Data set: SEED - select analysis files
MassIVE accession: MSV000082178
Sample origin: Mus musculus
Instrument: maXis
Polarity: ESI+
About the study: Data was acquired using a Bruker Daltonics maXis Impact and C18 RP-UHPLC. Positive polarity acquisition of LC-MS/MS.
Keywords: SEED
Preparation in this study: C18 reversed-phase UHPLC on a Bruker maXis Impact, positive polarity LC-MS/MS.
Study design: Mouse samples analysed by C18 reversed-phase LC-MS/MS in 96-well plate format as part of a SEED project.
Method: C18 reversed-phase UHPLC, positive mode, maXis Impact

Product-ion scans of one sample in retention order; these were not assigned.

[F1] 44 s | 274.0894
(84.9602,6) (134.9460,5) (198.9301,14) (216.9365,6) (234.9524,100) (235.9527,7) (252.9600,24)

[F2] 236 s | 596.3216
(86.0965,28) (120.0805,18) (156.0780,58) (156.1040,16) (201.1240,100) (216.0999,11) (229.1180,25) (235.1187,18) (242.1534,11) (244.0945,24) (253.1303,91) (254.1331,12) (366.2131,15) (372.1497,13)

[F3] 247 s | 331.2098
(255.1093,3) (294.2416,4) (312.2569,5) (329.1951,13) (331.2100,100)

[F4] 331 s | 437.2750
(145.1031,6) (147.1198,5) (159.1181,7) (213.1676,5) (254.2031,6) (355.2643,100) (356.2675,22) (357.2727,6) (407.1727,18) (409.1823,44) (410.1839,7) (425.1769,5) (427.1920,28) (428.1979,12)

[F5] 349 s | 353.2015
(107.0847,7) (195.0710,10) (213.0798,14) (231.0918,48) (232.0959,6) (245.1066,5) (247.0850,10) (317.1752,6) (323.1949,10) (335.1901,34) (336.1950,6) (341.1988,5) (351.1861,6) (353.2006,100)

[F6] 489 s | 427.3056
(158.9672,7) (184.8899,5) (425.2917,11) (427.3063,100)

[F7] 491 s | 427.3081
(119.0895,5) (147.1207,5) (175.1498,15) (177.1684,6) (187.1550,6) (201.1674,11) (203.1822,6) (409.3447,7) (427.3079,100)

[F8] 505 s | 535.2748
(223.0693,2) (282.2856,2) (355.0697,3) (356.0741,2) (433.2174,2) (435.2591,6) (447.2203,5) (448.2356,2) (463.3023,2) (497.2891,2) (506.2319,4) (507.2777,8) (508.2832,5) (535.2766,100)

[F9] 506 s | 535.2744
(434.2537,1) (435.2578,2) (447.2293,6) (448.2248,2) (449.2313,1) (461.2332,2) (463.2807,1) (497.2811,1) (506.2318,4) (507.2242,1) (507.2804,9) (508.2833,5) (509.2911,3) (535.2761,100)

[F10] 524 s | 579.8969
(87.0455,100)

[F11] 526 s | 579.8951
(87.0448,100) (330.9002,25) (341.1967,21) (559.3806,24) (559.8844,26)

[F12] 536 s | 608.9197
(87.0457,100) (175.1354,13) (203.1295,11) (341.1981,16) (588.3915,19) (588.8948,16) (607.3019,19)

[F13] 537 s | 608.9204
(87.0459,100) (88.0490,11) (203.1292,13) (475.2927,8) (534.3334,6) (547.2863,15) (588.3964,17) (588.8971,13) (607.2983,55)

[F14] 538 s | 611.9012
(87.0457,29) (200.1291,4) (417.2468,4) (418.2542,4) (588.3912,8) (588.8973,7) (589.8906,4) (608.3074,6) (609.2997,4) (611.8994,100)

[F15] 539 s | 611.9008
(87.0455,33) (203.1304,7) (359.2003,4) (475.2944,4) (533.3396,5) (588.3985,8) (589.3923,5) (611.8967,100)

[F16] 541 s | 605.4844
(87.0466,4) (262.9266,1) (307.2291,19) (308.2363,2) (321.2455,11) (322.2506,4) (547.2877,3) (603.4140,6) (605.4828,100)

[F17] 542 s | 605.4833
(87.0452,4) (307.2309,18) (308.2355,4) (321.2445,9) (547.2678,2) (603.4199,8) (605.4829,100)

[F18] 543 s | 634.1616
(158.9653,13) (224.0688,19) (225.0675,17) (226.9563,15) (288.0134,12) (299.0661,15) (301.0646,15) (302.0670,11) (355.0752,12) (356.0751,22) (357.0755,44) (358.0742,33) (631.4153,20) (634.1611,100)

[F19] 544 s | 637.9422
(87.0456,100) (203.1297,23) (327.3430,14) (390.8619,15) (617.4146,15) (617.9114,14) (635.1535,43) (636.1569,26)

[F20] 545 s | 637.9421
(87.0456,100) (117.0935,16) (158.9713,10) (175.1370,6) (203.1312,9) (226.9556,12) (233.1796,9) (310.3172,8) (417.2523,7) (515.3301,6) (593.6066,6) (617.4130,19) (617.9142,15) (635.1616,8)

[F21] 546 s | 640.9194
(87.0469,24) (88.0503,2) (145.0876,2) (203.1306,5) (310.3181,4) (322.8748,2) (533.3384,3) (588.9005,3) (591.3792,3) (617.4146,11) (617.9165,6) (640.9199,100)

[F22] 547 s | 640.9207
(87.0454,29) (88.0458,3) (203.1285,5) (283.2670,3) (310.3153,4) (341.1984,5) (359.2112,3) (417.2442,4) (475.2964,4) (533.3412,4) (591.3770,3) (617.4136,18) (617.9254,11) (640.9207,100)

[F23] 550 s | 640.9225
(87.0457,26) (203.1291,4) (417.2557,5) (617.4110,11) (617.9167,7) (618.4269,4) (640.9230,100)

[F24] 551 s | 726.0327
(87.0480,43) (117.0951,100) (175.1335,98) (233.1802,75) (487.3335,54) (599.4425,54)

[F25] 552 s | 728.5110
(87.0444,9) (117.0936,8) (175.1364,8) (186.1320,5) (255.1637,5) (291.2190,6) (389.2564,5) (725.4964,9) (725.8369,8) (728.5137,100)

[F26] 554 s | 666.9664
(87.0460,100) (145.0896,7) (175.1387,7) (200.1239,9) (203.1280,13) (226.9541,10) (341.2030,6) (599.4419,12) (600.4512,10) (622.0363,7) (646.4404,24) (646.9483,8) (647.4415,7) (664.4439,7)

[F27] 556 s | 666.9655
(87.0462,100) (88.0489,10) (117.0929,10) (145.0894,8) (175.1364,12) (200.1256,10) (203.1317,23) (226.9565,7) (319.2166,8) (341.2019,7) (417.2518,7) (533.3447,6) (646.4407,17) (646.9428,10)

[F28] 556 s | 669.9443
(81.0328,3) (87.0458,23) (145.0916,2) (203.1327,6) (226.9558,2) (261.1790,3) (341.1982,4) (417.2596,4) (475.2914,4) (533.3355,2) (646.4425,10) (646.9295,5) (647.4493,2) (669.9434,100)

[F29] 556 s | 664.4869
(87.0460,100) (117.0947,15) (145.0894,10) (200.1313,7) (203.1289,28) (226.9593,7) (233.1807,14) (261.1740,11) (399.2423,11) (646.4415,7)

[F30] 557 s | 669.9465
(81.0330,2) (87.0455,28) (88.0490,3) (203.1306,5) (341.1970,2) (417.2588,2) (475.3032,3) (533.3424,4) (573.3765,2) (599.4406,2) (646.4357,7) (646.9479,4) (649.4402,2) (669.9432,100)

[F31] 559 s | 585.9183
(157.1265,67) (252.8797,32) (371.2458,37) (565.3950,47) (582.8773,100) (583.3858,53)

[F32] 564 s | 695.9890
(87.0457,100) (99.0833,8) (117.0941,20) (158.9687,7) (175.1356,17) (200.1294,7) (203.1318,22) (226.9570,13) (261.1776,13) (341.1973,13) (417.2558,11) (621.4357,7) (675.4555,15) (675.9667,11)

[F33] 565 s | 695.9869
(87.0459,100) (99.0847,5) (117.0936,8) (158.9690,5) (175.1384,6) (200.1270,9) (203.1311,22) (226.9575,9) (233.1789,5) (261.1786,6) (359.2053,7) (417.2565,8) (675.4584,12) (675.9641,7)

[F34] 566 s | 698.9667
(87.0462,31) (145.0904,4) (158.9702,3) (200.1260,3) (203.1319,8) (226.9589,5) (261.1784,3) (341.2020,3) (359.2099,2) (399.2379,3) (417.2592,5) (533.3387,3) (675.4598,6) (698.9678,100)

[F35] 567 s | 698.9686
(87.0460,32) (88.0501,3) (145.0897,4) (200.1281,5) (203.1348,5) (226.9556,5) (261.1765,4) (341.2010,4) (533.3433,4) (591.3754,3) (675.4578,6) (675.9644,5) (676.4652,4) (698.9676,100)

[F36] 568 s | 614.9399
(90.9795,22) (99.0802,27) (115.0795,25) (157.1270,92) (158.9680,19) (371.2524,25) (594.4235,23) (594.9199,23) (611.4058,36) (611.9046,100) (612.4131,42) (612.9250,22)

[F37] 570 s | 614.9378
(99.0833,31) (157.1258,100) (216.9266,26) (353.2445,23) (362.8352,23) (371.2459,19) (481.2756,32) (594.4256,18) (611.4062,44) (611.9032,62) (612.4244,28)

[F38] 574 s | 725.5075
(87.0456,100) (117.0939,23) (118.0986,9) (145.0920,9) (175.1373,12) (203.1331,21) (226.9543,10) (233.1756,10) (261.1754,16) (417.2564,9) (622.4339,9) (704.4843,15) (707.1896,10) (725.5010,33)

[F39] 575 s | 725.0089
(81.0339,7) (87.0457,100) (117.0935,12) (145.0907,9) (175.1387,14) (203.1338,26) (261.1736,9) (313.2075,6) (341.2078,6) (438.2969,6) (447.3009,6) (704.4888,8) (704.9881,7) (707.4654,10)

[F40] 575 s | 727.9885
(87.0458,34) (117.0945,3) (145.0890,5) (200.1268,4) (203.1322,12) (226.9550,4) (261.1755,4) (533.3428,3) (724.8298,10) (725.1644,9) (725.5077,9) (725.8467,14) (726.1843,13) (727.9892,100)

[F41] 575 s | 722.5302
(87.0463,100) (117.0936,19) (145.0872,13) (175.1382,12) (200.1264,9) (203.1333,24) (226.9582,7) (233.1791,9) (261.1733,9) (341.1958,10) (417.2542,13) (438.3019,7) (533.3446,7) (649.4240,8)

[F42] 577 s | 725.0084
(87.0463,100) (88.0494,7) (117.0930,15) (145.0901,8) (175.1370,11) (200.1269,8) (203.1329,15) (233.1798,9) (261.1759,8) (341.2012,6) (591.3806,7) (704.4886,7) (704.9873,6) (705.4863,5)

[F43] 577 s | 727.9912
(87.0458,28) (145.0896,3) (200.1257,4) (203.1349,11) (261.1754,3) (417.2542,3) (533.3442,3) (704.4909,4) (724.8311,8) (725.1662,9) (725.5012,9) (725.8418,11) (726.1861,8) (727.9899,100)

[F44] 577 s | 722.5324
(81.0337,8) (87.0459,100) (99.0835,6) (117.0933,21) (145.0906,8) (157.1270,7) (175.1388,13) (200.1264,8) (203.1320,28) (229.1452,7) (233.1834,7) (261.1773,9) (319.2159,7) (417.2472,7)

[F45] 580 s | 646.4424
(99.0858,5) (157.1267,10) (158.9669,5) (184.8939,5) (308.9178,5) (623.4373,4) (623.9452,4) (624.4458,4) (646.4431,100)

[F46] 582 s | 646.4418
(90.9802,5) (99.0821,6) (157.1275,26) (158.9687,4) (371.2514,5) (623.4431,4) (643.4603,4) (646.4446,100)

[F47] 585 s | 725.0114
(87.0461,100) (99.0829,16) (115.0791,18) (117.0939,18) (175.1368,23) (200.1250,19) (203.1362,27) (229.1461,16) (233.1767,16) (409.2802,27) (447.3029,16) (467.3210,22) (505.3455,16) (679.4777,16)

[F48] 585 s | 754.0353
(87.0464,100) (88.0504,12) (117.0926,20) (145.0907,23) (157.1303,8) (200.1278,8) (203.1338,35) (261.1759,22) (319.2274,9) (417.2527,9) (591.3810,8) (707.4817,9) (733.5042,13) (734.0023,10)

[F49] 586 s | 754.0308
(87.0462,100) (88.0499,7) (99.0842,7) (117.0941,23) (145.0887,12) (175.1356,7) (200.1252,10) (203.1331,35) (233.1799,9) (261.1796,17) (319.2227,7) (417.2569,8) (475.3008,7) (733.5092,7)

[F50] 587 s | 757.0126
(87.0462,23) (99.0824,3) (145.0918,3) (200.1280,5) (203.1325,9) (226.9549,2) (229.1495,4) (261.1748,2) (417.2545,4) (475.2936,3) (591.3903,4) (649.4225,3) (733.4933,3) (757.0128,100)

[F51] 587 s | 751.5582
(87.0463,100) (115.0775,11) (117.0928,14) (145.0884,20) (200.1275,12) (203.1333,39) (226.9564,8) (233.1824,10) (258.1709,10) (261.1743,16) (341.1995,10) (417.2515,9) (533.3439,9) (748.4988,13)

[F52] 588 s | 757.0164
(87.0464,33) (88.0507,2) (145.0902,3) (200.1288,2) (203.1342,8) (258.1716,2) (261.1774,4) (399.2433,2) (417.2530,3) (475.2975,2) (649.4244,3) (733.5165,4) (734.0125,4) (757.0127,100)

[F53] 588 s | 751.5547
(81.0336,6) (87.0465,100) (117.0940,14) (145.0902,14) (175.1366,10) (200.1266,11) (203.1317,28) (226.9565,7) (233.1825,6) (261.1758,17) (319.2172,9) (725.8453,9) (726.1851,8) (749.4907,8)

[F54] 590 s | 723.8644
(87.0460,100) (117.0947,38) (175.1369,30) (389.2578,25) (409.2724,26) (438.2997,26) (447.2993,26) (467.3201,30) (496.3409,30) (496.8471,17) (505.3398,20) (525.3612,31) (563.3928,23) (621.4293,29)

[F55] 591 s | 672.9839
(87.0472,26) (99.0831,43) (115.0779,21) (117.0943,29) (157.1270,90) (158.1339,20) (352.8455,28) (371.2489,17) (402.8408,22) (652.4658,35) (669.4431,73) (669.9408,100) (670.4534,55) (670.9637,22)

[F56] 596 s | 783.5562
(87.0459,100) (115.0764,8) (117.0935,13) (145.0898,19) (175.1374,13) (200.1281,15) (203.1328,41) (226.9551,7) (258.1694,11) (261.1761,13) (319.2162,9) (399.2493,8) (762.5380,9) (783.5552,8)

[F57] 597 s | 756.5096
(87.0470,35) (88.0490,4) (200.1252,7) (203.1343,8) (218.9238,5) (226.9588,5) (756.5093,100)

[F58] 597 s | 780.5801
(87.0466,100) (88.0489,7) (117.0934,21) (145.0875,5) (157.1283,5) (200.1259,16) (203.1330,42) (216.9301,5) (233.1822,5) (261.1743,22) (319.2126,9) (341.2049,10) (417.2519,6) (520.5218,6)

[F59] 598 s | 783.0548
(87.0463,100) (117.0934,14) (145.0905,14) (200.1316,6) (203.1336,29) (226.9618,5) (233.1793,7) (261.1754,11) (319.2243,8) (359.2119,6) (399.2451,7) (417.2544,7) (649.4274,5) (763.0373,6)

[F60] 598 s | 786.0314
(87.0465,31) (145.0915,4) (200.1268,5) (203.1335,9) (226.9579,2) (229.1480,3) (261.1770,3) (341.2038,3) (417.2585,5) (475.2957,2) (762.5371,3) (783.0566,3) (783.5602,4) (786.0349,100)
